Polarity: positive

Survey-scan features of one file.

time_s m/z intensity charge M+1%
1059 763.720 2.6e1 - -
1059 668.635 7.5e1 - -
1059 603.560 7.3e1 - -
1059 581.570 6.9e1 - -
1059 670.627 6.5e1 - -
1059 691.658 6.4e1 - -
1059 548.518 5.6e1 - -
1059 744.708 5.5e1 - -
1059 683.641 4.7e1 - -
1059 752.718 3.3e1 - -
1059 566.886 2.1e1 - -
1059 752.545 2.1e1 - -
1059 242.927 1.9e1 - -
1060 714.664 5.6e1 - -
1060 669.622 5.4e1 - -
1060 385.292 3.5e1 - -
1060 613.549 5.3e1 - -
1060 547.492 4.3e1 - -
1060 555.573 4.1e1 - -
1060 541.550 3.5e1 - -
1061 680.683 7.2e1 - -
1061 665.671 6.3e1 - -
1061 561.514 6.0e1 - -
1061 542.558 3.7e1 - -
1061 661.634 7.9e1 - -
1061 357.272 3.9e1 - -
1062 609.615 7.8e1 - -
1062 573.503 4.8e1 - -
1062 732.714 4.5e1 - -
1062 559.508 4.5e1 - -
1062 519.463 4.4e1 - -
1062 748.708 3.7e1 - -
1062 516.442 1.8e1 - -
1062 588.546 7.6e1 - -
1062 616.578 7.3e1 - -
1062 766.731 3.1e1 - -
1062 768.705 2.7e1 - -
1063 568.576 7.7e1 1 43
1063 510.495 5.7e1 1 43
1063 642.589 5.7e1 - -
1063 535.503 3.9e1 - -
1063 597.619 3.5e1 - -
1063 486.509 1.7e1 - -
1063 591.561 7.4e1 - -
1063 567.565 7.2e1 - -
1063 565.546 7.0e1 - -
1063 682.648 7.0e1 - -
1063 589.547 6.9e1 - -
1063 549.511 5.7e1 - -
1063 684.638 5.5e1 - -
1063 698.664 4.9e1 - -
1063 558.503 3.6e1 - -
1063 484.497 2.3e1 - -
1064 688.671 7.9e1 - -
1064 540.545 7.8e1 - -
1064 617.571 7.3e1 - -
1064 574.530 7.1e1 - -
1064 577.543 7.0e1 - -
1064 706.694 6.6e1 - -
1064 600.549 6.3e1 - -
1064 671.620 6.3e1 - -
1064 528.432 2.9e1 - -
1064 497.472 2.5e1 - -
1064 366.320 1.6e1 - -
1064 623.616 8.0e1 - -
1064 630.587 7.9e1 - -
1064 690.679 7.6e1 - -
1064 524.514 6.7e1 - -
1064 702.685 6.2e1 - -
1064 656.608 6.1e1 - -
1064 521.482 4.4e1 - -
1064 401.289 3.8e1 - -
1064 497.484 2.5e1 - -
1064 814.720 1.8e1 - -
1064 136.021 1.5e1 - -
1065 554.568 7.9e1 - -
1065 651.657 7.1e1 - -
1065 704.688 6.1e1 - -
1065 553.545 5.7e1 - -
1065 537.511 5.5e1 - -
1065 539.528 5.4e1 - -
1065 573.513 5.1e1 - -
1065 586.528 5.0e1 - -
1065 546.502 4.9e1 - -
1065 599.525 4.8e1 - -
1065 717.693 4.7e1 - -
1065 585.519 4.4e1 - -
1065 584.624 2.6e1 - -
1065 480.448 2.6e1 - -
1065 217.107 2.3e1 - -
1065 273.168 2.2e1 - -
1065 479.434 1.8e1 - -
1065 677.659 7.0e1 - -
1065 666.688 6.4e1 - -
1065 522.503 6.3e1 - -
1065 563.538 6.2e1 - -
1065 698.644 4.8e1 - -
1065 705.680 4.8e1 - -
1065 493.450 3.7e1 - -
1065 357.266 3.6e1 - -
1065 708.521 3.4e1 - -
1065 511.506 2.8e1 - -
1065 484.389 2.3e1 - -
1065 475.395 1.5e1 - -
1066 675.649 7.5e1 - -
1066 643.580 6.3e1 - -
1066 575.527 5.8e1 - -
1066 615.554 5.7e1 - -
1066 716.700 5.3e1 - -
1066 572.502 4.4e1 - -
1066 653.698 2.8e1 - -
1066 686.639 7.5e1 - -
1066 629.579 7.1e1 - -
1066 538.540 6.9e1 - -
1066 561.504 6.5e1 - -
1066 637.641 5.9e1 - -
1066 560.513 5.7e1 - -
1066 570.483 4.1e1 - -
1066 520.485 4.1e1 - -
1066 543.473 3.4e1 - -
1066 505.446 3.3e1 - -
1066 541.558 3.2e1 - -
1067 600.537 6.6e1 - -
1067 549.515 5.9e1 - -
1067 483.467 2.8e1 - -
1067 570.595 3.0e1 - -
1069 106.088 6.1e1 - -
1069 100.114 5.3e1 - -
1069 102.034 4.8e1 - -
1069 103.509 2.7e1 - -
1070 516.742 2.6e1 - -
1070 240.891 3.7e1 - -
1071 272.881 5.3e1 - -
1071 259.887 4.8e1 - -
1071 159.967 4.5e1 - -
1071 137.970 5.4e1 - -
1071 458.746 4.2e1 - -
1071 117.934 2.6e1 - -
1072 169.976 5.2e1 - -
1072 283.913 2.3e1 - -
1072 257.897 2.3e1 - -
1073 239.893 7.1e1 - -
1073 254.917 6.6e1 - -
1073 253.909 6.2e1 - -
1073 353.844 5.7e1 - -
1073 112.962 5.1e1 - -
1073 127.970 2.0e1 - -
1073 341.816 6.3e1 - -
1073 429.740 2.9e1 - -
1073 342.820 2.7e1 - -
1073 311.824 1.7e1 - -
1073 211.897 1.5e1 - -
1074 313.820 6.6e1 - -
1074 133.930 4.9e1 - -
1074 174.956 4.9e1 - -
1074 425.766 4.4e1 - -
1074 293.853 3.5e1 - -
1074 429.749 3.2e1 - -
1074 217.863 2.7e1 - -
1074 526.693 1.5e1 - -
1075 479.713 1.7e1 - -
1075 171.996 5.8e1 - -
1075 126.963 3.4e1 - -
1075 434.726 2.7e1 - -
1075 109.022 1.5e1 - -
1076 159.971 7.9e1 - -
1076 201.007 4.0e1 - -
1076 183.979 2.9e1 - -
1076 112.959 6.6e1 - -
1077 114.969 7.7e1 - -
1077 110.521 3.6e1 - -
1078 156.970 5.5e1 - -
1078 100.510 2.5e1 - -
1078 136.463 1.7e1 - -
1078 304.893 5.2e1 - -
1078 153.983 2.0e1 - -
1078 180.993 1.8e1 - -
1079 147.970 7.7e1 - -
1079 453.791 7.4e1 - -
1079 512.826 3.7e1 - -
1079 421.799 1.8e1 - -
1079 171.991 5.7e1 - -
1080 145.937 4.4e1 - -
1080 299.909 3.1e1 - -
1080 276.905 2.6e1 - -
1080 288.897 1.6e1 - -
1080 262.868 2.9e1 - -
1080 131.970 2.1e1 - -
1080 525.714 1.9e1 - -
1081 241.887 6.6e1 - -
1082 263.868 4.3e1 - -
1083 275.897 5.6e1 - -
1083 318.799 3.7e1 - -
1083 112.018 2.9e1 - -
1083 117.938 2.5e1 - -
1083 131.974 2.2e1 - -
1083 509.715 2.8e1 - -
1083 184.985 2.5e1 - -
1083 238.375 2.5e1 - -
1084 142.963 7.3e1 - -
